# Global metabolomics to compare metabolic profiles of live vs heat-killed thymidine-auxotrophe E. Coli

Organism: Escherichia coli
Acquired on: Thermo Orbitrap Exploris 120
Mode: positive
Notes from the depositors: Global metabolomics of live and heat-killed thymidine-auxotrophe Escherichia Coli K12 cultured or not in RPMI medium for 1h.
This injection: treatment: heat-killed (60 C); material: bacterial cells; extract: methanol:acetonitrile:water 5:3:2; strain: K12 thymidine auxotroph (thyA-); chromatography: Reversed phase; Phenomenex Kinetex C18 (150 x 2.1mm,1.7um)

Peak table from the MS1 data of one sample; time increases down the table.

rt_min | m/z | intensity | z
2.19 | 554.200 | 1.0e5 | -
2.19 | 302.233 | 6.5e4 | -
2.19 | 332.279 | 5.6e4 | -
2.19 | 239.149 | 5.4e4 | -
2.19 | 576.185 | 4.0e4 | -
2.19 | 719.466 | 3.8e4 | -
2.19 | 110.071 | 6.9e5 | -
2.19 | 101.071 | 6.3e5 | -
2.19 | 128.118 | 4.8e5 | -
2.19 | 420.332 | 3.0e5 | 1
2.19 | 97.076 | 3.0e5 | -
2.19 | 719.542 | 2.9e5 | -
2.19 | 112.087 | 2.8e5 | -
2.19 | 78.281 | 2.8e5 | -
2.19 | 307.188 | 2.8e5 | -
2.19 | 337.105 | 1.5e5 | -
2.19 | 425.288 | 1.1e5 | -
2.19 | 78.392 | 1.1e5 | -
2.19 | 200.972 | 8.5e4 | -
2.19 | 652.370 | 6.7e4 | -
2.19 | 765.970 | 5.4e4 | -
2.19 | 596.167 | 4.9e4 | -
2.19 | 736.630 | 4.7e4 | -
2.19 | 721.944 | 4.6e4 | -
2.19 | 757.669 | 4.2e4 | -
2.19 | 152.082 | 3.8e4 | -
2.19 | 285.206 | 3.8e4 | -
2.20 | 126.103 | 4.8e5 | -
2.20 | 226.952 | 3.8e5 | -
2.20 | 87.092 | 3.2e5 | -
2.20 | 731.542 | 1.6e5 | -
2.20 | 450.204 | 6.3e4 | -
2.20 | 142.134 | 4.9e4 | -
2.20 | 119.082 | 4.8e4 | -
2.20 | 118.528 | 3.4e4 | -
2.20 | 440.277 | 7.7e5 | 1
2.20 | 249.112 | 4.7e5 | 1
2.20 | 748.487 | 2.5e5 | 1
2.20 | 462.259 | 1.5e5 | -
2.20 | 412.212 | 1.4e5 | -
2.20 | 740.521 | 1.2e5 | 1
2.20 | 216.923 | 1.2e5 | -
2.20 | 381.261 | 8.9e4 | -
2.20 | 294.939 | 8.8e4 | -
2.20 | 659.482 | 7.3e4 | 2
2.20 | 284.910 | 7.2e4 | -
2.20 | 752.520 | 6.0e4 | -
2.20 | 174.957 | 5.5e4 | -
2.20 | 172.956 | 5.2e4 | -
2.20 | 176.093 | 4.0e4 | -
2.20 | 369.170 | 8.2e5 | 1
2.20 | 380.155 | 3.9e5 | 1
2.20 | 437.207 | 2.9e5 | 1
2.20 | 712.489 | 9.6e4 | -
2.20 | 281.248 | 8.9e4 | -
2.20 | 299.258 | 8.7e4 | -
2.20 | 816.474 | 4.5e4 | -
2.20 | 80.723 | 4.2e4 | -
2.20 | 105.070 | 4.2e4 | -
2.21 | 131.534 | 6.4e5 | -
2.21 | 193.122 | 2.2e5 | -
2.21 | 221.117 | 2.2e5 | -
2.21 | 244.227 | 1.3e5 | -
2.21 | 112.520 | 1.2e5 | -
2.21 | 245.107 | 1.1e5 | -
2.21 | 407.125 | 8.0e4 | -
2.21 | 224.988 | 7.1e4 | -
2.21 | 380.725 | 6.5e4 | -
2.21 | 404.236 | 4.4e4 | -
2.21 | 312.113 | 9.1e5 | 1
2.21 | 201.185 | 1.4e5 | -
2.21 | 449.193 | 1.1e5 | -
2.21 | 149.060 | 9.8e4 | -
2.21 | 456.238 | 6.0e4 | -
2.22 | 261.610 | 4.2e5 | 2
2.22 | 282.123 | 3.5e5 | 2
2.22 | 494.288 | 3.0e5 | 1
2.22 | 262.608 | 2.1e5 | 2
2.22 | 917.563 | 2.0e5 | 1
2.22 | 491.204 | 1.6e5 | -
2.22 | 354.285 | 1.3e5 | -
2.22 | 433.162 | 1.2e5 | -
2.22 | 283.121 | 1.1e5 | -
2.22 | 504.249 | 1.1e5 | -
2.22 | 514.281 | 1.0e5 | 1
2.22 | 566.218 | 8.8e4 | -
2.22 | 382.333 | 8.4e4 | -
2.22 | 302.636 | 8.3e4 | -
2.22 | 561.215 | 7.9e4 | -
2.22 | 467.314 | 7.7e4 | -
2.22 | 428.207 | 7.6e4 | -
2.22 | 182.009 | 7.3e4 | -
2.22 | 116.824 | 6.3e4 | -
2.22 | 399.358 | 5.9e4 | -
2.22 | 269.211 | 4.7e4 | -
2.22 | 260.610 | 7.0e5 | 2
2.22 | 163.098 | 5.9e5 | -
2.22 | 953.561 | 5.1e5 | 1
2.22 | 115.050 | 4.5e5 | -
2.22 | 179.093 | 2.7e5 | -
